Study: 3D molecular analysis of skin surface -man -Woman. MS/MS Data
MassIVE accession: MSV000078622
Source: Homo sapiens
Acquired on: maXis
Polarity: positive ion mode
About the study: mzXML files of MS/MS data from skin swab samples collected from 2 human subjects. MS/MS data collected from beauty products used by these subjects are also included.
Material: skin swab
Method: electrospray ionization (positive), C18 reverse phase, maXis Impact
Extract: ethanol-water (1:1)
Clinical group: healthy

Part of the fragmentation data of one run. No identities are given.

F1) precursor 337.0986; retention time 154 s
m/z (Th),RA
337.101,100
106.039,22
240.952,20
304.070,18
193.966,17
277.105,17
145.099,15
223.095,15
243.029,12
319.081,12
291.864,10
286.052,9
197.875,2

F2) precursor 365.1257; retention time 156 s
m/z (Th),RA
301.372,100
319.074,100
308.046,98
329.103,98
341.828,96
190.997,94
282.140,84
354.042,84
324.182,80
193.088,78
214.006,78
137.060,76
302.143,73
178.913,67
363.186,59
281.084,41
244.150,31

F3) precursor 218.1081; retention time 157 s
m/z (Th),RA
183.103,100
175.042,98
194.971,94
216.134,75
199.097,58
192.113,56

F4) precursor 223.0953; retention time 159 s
m/z (Th),RA
223.092,100
123.080,32
207.098,29
115.054,25
114.994,22
189.162,22
197.147,21
221.075,18
207.139,17
149.033,7

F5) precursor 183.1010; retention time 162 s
m/z (Th),RA
183.103,100
127.033,54
165.097,50
122.064,43
113.961,41
95.085,39
97.975,38
141.963,38
119.083,38
157.973,36
95.974,34
112.952,29
127.071,29
181.087,27
181.049,25
125.057,21
159.972,21

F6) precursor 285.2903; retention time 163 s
m/z (Th),RA
283.154,100
247.139,50
144.953,46
213.006,44
215.199,41
243.228,39
199.013,36
135.114,35
141.142,34
173.144,34
156.071,32
158.082,32
213.105,32
223.098,29
185.194,28
151.008,27
113.058,24
91.070,21

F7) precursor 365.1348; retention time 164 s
m/z (Th),RA
365.134,100
291.086,19
344.705,17
140.084,16
198.833,14
363.258,14
333.134,14
244.057,12
363.167,12
273.818,11
362.231,11
323.219,9
291.864,6
359.678,4

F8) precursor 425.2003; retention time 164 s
m/z (Th),RA
291.079,100
385.081,82
95.054,73
293.106,65
207.075,61
369.020,61
296.167,59
418.230,59
149.062,56
407.175,56
158.074,52
332.114,52
78.886,48
365.180,48
423.349,39
225.106,37
364.051,37
336.032,27
341.041,21
121.028,20
287.133,8
346.203,8

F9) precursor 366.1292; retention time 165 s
m/z (Th),RA
360.101,100
324.006,80
346.084,70
135.045,67
315.122,67
229.050,56
310.062,56
220.244,46
223.166,44
339.877,28
224.918,11

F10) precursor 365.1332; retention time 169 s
m/z (Th),RA
365.137,100
352.909,22
302.057,21
274.262,20
348.068,20
363.185,18
324.935,17
206.990,17
152.147,16
253.104,16
167.066,15
351.068,15
179.004,14
232.009,14
346.133,13
363.174,13
363.072,13
363.444,10
363.128,8
345.089,7
362.989,7
332.328,6
357.206,5
359.324,5

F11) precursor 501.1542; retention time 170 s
m/z (Th),RA
94.961,100
443.339,88
257.132,84
375.066,79
293.093,77
498.652,77
338.979,74
328.298,72
149.058,68
225.055,68
343.103,68
409.653,68
137.071,67
185.081,67
241.137,67
281.134,67
370.762,67
454.052,67
115.952,65
143.982,65
303.137,65
223.101,63
285.160,63
286.163,63
339.034,61
390.978,61
283.147,60
411.238,60

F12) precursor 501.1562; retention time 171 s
m/z (Th),RA
501.153,100
498.164,15
410.080,14
297.148,13
191.042,13
343.110,13
151.040,12
361.106,12
241.140,12
329.085,12
357.082,12
428.665,12
472.887,10
283.143,10
207.133,10
308.081,10
499.270,10
103.895,10
286.072,9
355.039,9
369.119,9
461.145,9
499.193,9
282.916,9
470.557,9
354.953,8
456.124,8
483.813,8

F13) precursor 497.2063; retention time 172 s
m/z (Th),RA
227.093,100
237.973,77
216.029,66
185.077,63
154.054,60
278.886,58
239.089,56
186.078,55
309.277,53
251.094,51
299.141,51
434.101,51
125.064,49
365.123,49
365.188,49
153.052,47
132.960,44
403.105,44
213.047,42
281.097,41
281.145,40
283.147,40
194.052,38
300.113,36
373.142,29
121.103,26
422.134,8

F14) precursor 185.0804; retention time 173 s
m/z (Th),RA
185.080,100
153.054,77
128.944,53
168.113,48
141.958,47
111.041,46
152.138,44
183.096,44
74.885,42
183.147,41
108.021,38
95.015,37
107.049,34
110.064,31
155.041,30
167.100,29
97.966,28
110.035,28
162.014,28
76.100,17

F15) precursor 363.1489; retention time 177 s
m/z (Th),RA
266.058,100
191.075,91
167.070,88
166.877,83
244.991,83
345.130,78
262.151,71
344.099,69
168.072,64
322.897,64
361.103,62
289.039,59
194.085,55
307.286,55
251.100,48
333.141,36
231.164,34
360.759,34
271.042,31
273.344,24

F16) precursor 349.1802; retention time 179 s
m/z (Th),RA
349.180,100
196.982,36
135.068,36
185.082,33
229.068,32
283.117,31
223.080,30
275.110,30
250.070,29
277.154,29
209.085,28
326.080,28
347.129,28
211.074,26
221.048,26
207.070,25
230.048,25
308.057,25
331.215,25
270.881,25
123.049,24
179.036,24
324.375,24
160.050,23
291.793,22
333.119,22
343.125,22
185.167,21

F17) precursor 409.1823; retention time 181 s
m/z (Th),RA
409.187,100
353.088,14
280.111,13
250.120,12
273.123,12
193.019,12
247.224,11
299.996,11
120.132,11
364.086,11
181.033,10
217.122,10
278.156,10
345.079,10
359.229,10
398.916,10
136.064,10
193.080,10
311.831,10
366.059,10
323.233,10
351.090,10
358.193,10
281.131,9
385.066,9
407.179,9
281.308,9
325.122,9

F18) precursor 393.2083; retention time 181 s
m/z (Th),RA
393.207,100
286.122,29
391.104,29
330.187,29
149.022,27
310.045,26
388.938,26
139.076,26
207.061,26
233.281,26
206.112,25
197.849,23
280.164,22
150.024,22
173.959,21
239.142,21
253.082,18
370.184,17
177.094,16
167.075,14
284.156,12
279.166,8

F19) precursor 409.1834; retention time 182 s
m/z (Th),RA
409.182,100
407.224,30
259.755,26
336.002,25
328.994,24
391.192,23
193.083,23
209.972,23
324.239,22
334.133,22
104.863,22
356.112,22
407.653,22
140.077,21
251.034,21
274.081,20
209.108,18
388.114,18
328.125,17
254.915,16
250.170,16
261.130,16
370.696,16
167.015,16
297.089,15
407.135,15
407.175,15
324.042,15

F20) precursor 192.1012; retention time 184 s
m/z (Th),RA
192.102,100
150.092,38
131.970,25
161.066,22
132.048,21
181.081,19
108.079,19
134.063,18
175.079,17
190.058,17
106.064,17
182.856,17
119.875,17
133.010,17
124.897,16
151.091,16
123.146,15
152.093,12
122.112,11
77.924,6
133.100,5

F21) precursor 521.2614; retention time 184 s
m/z (Th),RA
265.146,100
281.137,99
256.991,69
251.125,67
253.107,67
518.894,63
498.491,60
512.287,59
498.999,55
509.997,55
323.140,54
501.318,54
267.150,53
130.136,52
343.158,52
461.222,51
279.129,45
307.149,43
313.213,43
338.107,43
505.261,43
129.893,41
294.754,40
406.184,40
233.071,39
337.116,39
159.157,37
197.122,34

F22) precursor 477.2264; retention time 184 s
m/z (Th),RA
477.228,100
251.132,43
475.275,24
195.112,22
219.002,22
216.981,21
457.163,21
223.041,20
337.101,19
230.157,18
272.111,18
233.089,18
221.051,17
450.940,17
459.295,17
410.189,17
265.149,16
461.149,16
475.223,16
230.099,15
385.229,15
474.286,15
341.093,15
252.120,14
411.072,14
330.118,14
343.147,14
431.178,13

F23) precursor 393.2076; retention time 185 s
m/z (Th),RA
393.209,100
149.027,11
229.098,10
329.163,10
279.159,10
313.129,10
119.092,9
163.037,9
246.767,9
270.105,9
202.128,9
341.185,9
384.156,9
209.078,8
329.092,8
204.088,8
390.706,7
293.178,7
382.874,7
115.084,7
135.082,7
284.183,7
391.139,7
113.132,6
219.076,6
197.080,6
221.108,6
292.933,6

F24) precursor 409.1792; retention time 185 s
m/z (Th),RA
409.182,100
407.194,47
375.144,29
393.694,29
242.071,28
268.081,28
255.061,26
353.193,26
137.055,25
356.127,25
343.191,24
393.164,24
347.894,23
282.130,23
307.167,23
203.020,22
335.138,22
406.228,21
279.156,20
278.169,19
322.164,19
375.660,19
225.112,18
233.080,18
287.167,17
181.047,15
395.829,15
389.664,13

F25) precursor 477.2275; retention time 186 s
m/z (Th),RA
429.185,100
340.039,93
415.247,93
235.090,89
337.156,89
212.077,84
416.087,84
189.028,80
223.033,80
475.111,80
221.999,78
179.105,76
219.061,76
283.150,76
295.151,76
309.179,76
295.110,73
417.140,73
439.154,73
385.066,69
475.210,69
315.126,62
245.078,60
459.296,58
371.901,56
304.091,44
441.125,38
372.093,36

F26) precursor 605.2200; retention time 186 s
m/z (Th),RA
605.229,100
559.648,50
181.039,48
189.039,47
513.260,46
259.053,43
534.088,43
341.196,42
320.095,41
545.561,41
560.628,40
601.572,40
602.216,40
315.037,39
326.170,39
548.027,35
260.960,32
368.271,32
381.185,32
445.198,32
584.790,32
126.059,30
265.075,29
339.107,29
366.135,29
489.504,29
241.137,28
261.108,28

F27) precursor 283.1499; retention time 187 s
m/z (Th),RA
283.152,100
142.997,27
201.090,27
266.147,27
227.045,24
236.079,24
135.084,23
266.171,23
281.136,22
131.089,22
251.078,22
199.167,21
187.169,19
123.040,19
173.154,18
183.066,18
261.101,18
95.015,17
212.930,17
263.108,17
202.111,16
265.098,16
171.021,15
255.987,14
265.141,13
221.078,11
227.141,11
103.122,7

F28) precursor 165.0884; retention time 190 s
m/z (Th),RA
109.058,100
107.084,94
163.088,85
123.071,77
131.048,73
125.095,71
165.089,65
95.013,12

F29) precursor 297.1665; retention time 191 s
m/z (Th),RA
297.166,100
257.249,54
193.141,49
280.718,44
184.059,41
213.032,41
250.083,41
245.221,39
275.127,38
193.055,37
97.061,36
203.974,36
295.155,36
258.250,35
265.104,35
263.138,34
203.071,34
223.068,34
215.103,31
242.105,31
277.131,31
282.120,31
268.273,30
131.050,28
255.978,27
167.077,26
219.138,26
237.102,26

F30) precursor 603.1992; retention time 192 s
m/z (Th),RA
249.116,100
365.127,87
556.822,78
573.982,78
442.766,74
514.628,71
297.169,68
484.102,65
129.055,64
601.318,62
457.183,60
158.979,57
257.100,57
306.027,57
267.127,56
375.888,53
470.886,51
587.310,49
600.825,49
601.118,49
549.118,46
181.052,44
265.111,44
601.219,44
259.085,43
452.175,43
486.312,43
273.080,42

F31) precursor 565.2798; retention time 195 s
m/z (Th),RA
565.288,100
563.198,38
546.845,21
265.075,20
263.871,19
317.143,19
281.126,19
218.105,19
267.151,18
491.187,18
563.158,17
261.127,17
124.056,17
231.106,17
211.076,16
250.039,16
427.117,16
528.180,16
199.106,16
215.038,16
224.143,16
249.102,16
327.152,16
390.427,16
181.047,15
375.202,15
562.109,15
387.142,15

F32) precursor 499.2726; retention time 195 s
m/z (Th),RA
129.053,100
487.225,90
272.098,86
380.087,84
133.084,81
175.116,81
293.008,79
327.134,79
343.121,79
173.125,78
391.108,76
497.252,76
219.056,72
253.161,72
146.050,71
225.106,71
274.134,71
499.278,71
305.154,69
367.202,69
111.044,67
243.113,67
268.153,67
297.131,67
365.195,67
371.107,65
271.089,64
325.111,64

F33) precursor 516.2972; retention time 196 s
m/z (Th),RA
499.273,100
500.278,75
99.048,52
516.303,52
433.177,41
421.260,40
435.164,40
249.108,38
391.112,38
110.939,36
481.251,36
217.119,35
291.089,35
398.126,35
187.109,34
381.135,34
411.210,33
491.660,33
330.086,32
149.948,31
162.085,31
496.167,31
182.052,30
320.113,30
176.089,29
268.137,29
273.087,29
455.248,29

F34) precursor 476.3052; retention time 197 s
m/z (Th),RA
459.276,100
466.189,57
265.156,56
391.115,45
237.091,43
239.123,42
264.114,38
470.406,37
221.143,36
238.096,36
388.165,36
268.192,36
328.222,35
355.077,35
247.088,34
437.159,34
474.252,34
223.095,33
281.148,32
329.150,32
459.113,32
298.140,30
266.055,29
225.100,28
297.138,28
310.157,28
211.073,27
267.117,27

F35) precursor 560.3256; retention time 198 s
m/z (Th),RA
543.304,100
560.319,82
544.305,64
181.043,34
257.132,24
155.068,23
316.165,23
395.422,23
291.089,22
197.077,22
310.097,21
93.068,21
350.190,21
557.155,21
135.082,19
541.755,19
343.095,19
385.116,18
99.042,17
130.895,17
297.206,17
305.163,17
151.045,17
308.158,17
265.163,16
307.146,16
249.120,16
291.167,16

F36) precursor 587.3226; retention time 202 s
m/z (Th),RA
587.330,100
543.301,81
455.262,66
211.270,63
241.146,63
583.626,63
161.066,62
393.203,56
485.158,51
537.253,51
133.086,50
288.153,50
174.085,49
177.117,48
125.060,47
181.050,47
295.158,47
323.148,47
331.172,47
340.241,47
584.881,47
175.095,46
253.104,45
199.106,44
359.105,44
375.195,43
151.035,42
433.078,42

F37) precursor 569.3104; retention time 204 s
m/z (Th),RA
569.310,100
219.996,7
558.688,7
515.314,7
567.806,7
141.099,7
416.181,7
205.047,6
297.165,6
516.028,6
163.131,6
526.521,6
565.805,6
323.150,6
114.072,6
413.254,6
371.233,6
563.209,6
98.973,6
178.089,6
245.140,6
243.097,5
567.232,5
98.137,5
307.162,5
566.260,5
339.690,5
354.166,5

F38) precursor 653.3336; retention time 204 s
m/z (Th),RA
653.332,100
323.140,30
133.104,21
372.158,20
197.047,18
181.046,18
323.191,18
294.167,18
180.063,16
351.892,15
375.201,15
505.154,15
343.151,15
644.357,15
351.217,15
367.168,15
409.190,15
592.540,14
360.056,14
475.132,14
317.051,14
369.222,14
284.149,13
299.076,13
436.115,13
474.022,13
295.093,12
551.098,12

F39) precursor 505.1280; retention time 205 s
m/z (Th),RA
505.134,100
195.177,10
502.893,10
265.111,9
165.082,8
281.138,8
309.099,7
218.094,7
249.114,7
343.144,7
365.098,7
502.116,7
107.089,7
337.979,7
362.265,7
219.094,7
181.058,7
503.161,7
191.149,6
251.164,6
258.116,6
133.100,6
265.138,6
372.208,6
485.062,6
337.095,6
371.195,6
484.112,6

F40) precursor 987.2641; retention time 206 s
m/z (Th),RA
505.134,100
495.213,54
441.113,44
280.141,43
204.071,41
429.136,41
582.247,40
944.010,39
191.141,39
509.121,38
531.190,37
605.195,37
545.287,36
507.142,35
589.193,34
183.031,31
487.186,31
463.769,30
467.248,30
723.136,30
505.212,29
895.264,29
220.067,28
453.201,28
359.184,27
509.548,27
539.156,27
807.428,27

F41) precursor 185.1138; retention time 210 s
m/z (Th),RA
185.114,100
91.053,22
127.091,22
183.106,21
121.094,21
105.065,20
146.009,18
149.118,18
183.069,18
138.825,18
133.976,16
141.130,16
145.101,14
125.987,12
163.108,10
142.959,8

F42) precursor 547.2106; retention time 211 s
m/z (Th),RA
547.216,100
545.283,82
267.156,67
297.148,49
285.120,45
289.109,38
213.776,36
268.165,36
197.136,35
301.098,35
323.140,34
287.018,34
407.991,34
270.095,33
307.145,32
209.051,31
527.192,31
191.044,31
269.089,31
415.259,31
170.129,30
250.914,30
393.220,30
469.703,30
259.922,29
301.134,29
318.086,29
367.107,29

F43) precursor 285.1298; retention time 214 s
m/z (Th),RA
285.133,100
129.069,58
124.127,50
243.132,42
243.231,37
269.132,37
257.068,35
231.143,35
183.096,33
283.108,33
247.236,31
261.053,31
283.144,31
235.133,30
255.090,30
143.066,29
180.103,29
237.222,29
247.064,29
117.087,28
267.188,28
170.007,27
223.128,27
159.139,21
279.159,12

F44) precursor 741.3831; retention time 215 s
m/z (Th),RA
741.384,100
145.071,16
597.551,13
425.264,13
633.385,13
263.041,12
312.848,12
605.361,12
686.316,12
267.156,12
470.255,12
217.087,12
243.113,12
219.103,11
385.120,11
727.219,11
127.053,11
227.123,11
491.836,11
548.671,10
243.144,10
319.088,10
649.044,10
191.064,10
733.162,10
600.191,10
265.104,9
369.200,9

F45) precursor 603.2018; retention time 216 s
m/z (Th),RA
603.201,100
236.034,11
208.162,11
231.036,10
109.027,10
267.153,10
313.157,10
473.121,9
336.108,9
496.180,9
556.803,9
600.844,9
309.260,9
121.105,9
228.039,9
498.075,9
574.277,8
554.673,8
567.287,8
185.072,8
265.101,8
291.160,8
361.715,8
601.317,8
105.069,8
496.703,7
589.168,7
592.831,7

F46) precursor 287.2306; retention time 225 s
m/z (Th),RA
184.169,100
282.889,20
185.171,19
285.116,18
105.985,17
199.094,16
162.098,15
127.116,13
183.937,13
97.110,12
226.048,12
253.075,12
285.311,12
138.900,12
254.099,12
251.129,12
183.853,12
196.179,11
237.001,11
220.889,11
145.018,10
158.976,9
189.118,9
209.955,8
135.100,8
186.165,7
251.204,6
137.120,6

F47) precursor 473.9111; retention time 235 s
m/z (Th),RA
473.914,100
472.237,83
471.910,40
247.126,32
466.917,31
434.445,25
394.215,25
144.075,23
365.126,21
265.140,21
466.662,20
175.068,19
241.140,19
133.106,19
233.065,19
456.141,19
466.524,19
331.667,18
249.148,18
371.210,18
259.098,17
340.189,17
418.718,17
344.176,17
377.147,17
395.228,17
367.164,17
268.159,16

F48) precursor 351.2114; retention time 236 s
m/z (Th),RA
351.214,100
235.095,17
349.177,16
293.151,14
329.818,11
211.055,10
133.096,10
172.121,10
286.075,10
283.184,9
239.037,9
305.171,9
333.195,9
125.882,8
349.257,8
170.106,8
240.158,8
263.060,7
275.169,7
342.218,7
269.337,7
315.179,7
335.211,7
317.178,7
325.847,7
331.211,7
258.077,6
349.138,6

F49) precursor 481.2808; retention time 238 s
m/z (Th),RA
479.264,100
473.931,70
459.277,56
479.224,53
372.888,48
221.140,47
478.909,46
453.480,44
239.055,43
255.137,42
347.693,42
240.063,41
348.146,41
177.118,41
313.859,41
367.206,40
351.187,36
438.241,36
111.075,36
199.122,36
322.260,36
207.098,35
263.146,35
296.154,35
387.232,35
445.920,34
473.238,34
309.116,33

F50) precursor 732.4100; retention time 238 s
m/z (Th),RA
730.436,100
730.893,75
419.227,73
397.197,71
625.038,69
166.083,64
729.942,64
444.111,62
583.169,62
729.867,62
177.052,57
728.293,57
261.993,55
371.195,55
565.180,55
728.893,55
301.062,53
728.669,53
181.055,52
403.265,52
242.902,51
375.209,51
463.237,51
384.265,49
391.218,49
406.252,49
695.245,49
729.297,49

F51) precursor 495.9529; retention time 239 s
m/z (Th),RA
495.953,100
493.251,60
481.282,54
493.283,51
276.154,46
283.167,45
493.263,45
313.837,43
466.950,40
365.872,39
408.164,39
453.662,38
179.121,36
479.280,36
445.929,36
271.104,35
365.203,35
377.100,34
459.281,34
494.251,34
221.137,34
406.212,34
114.087,32
343.206,32
482.138,32
184.078,31
200.101,31
318.161,31
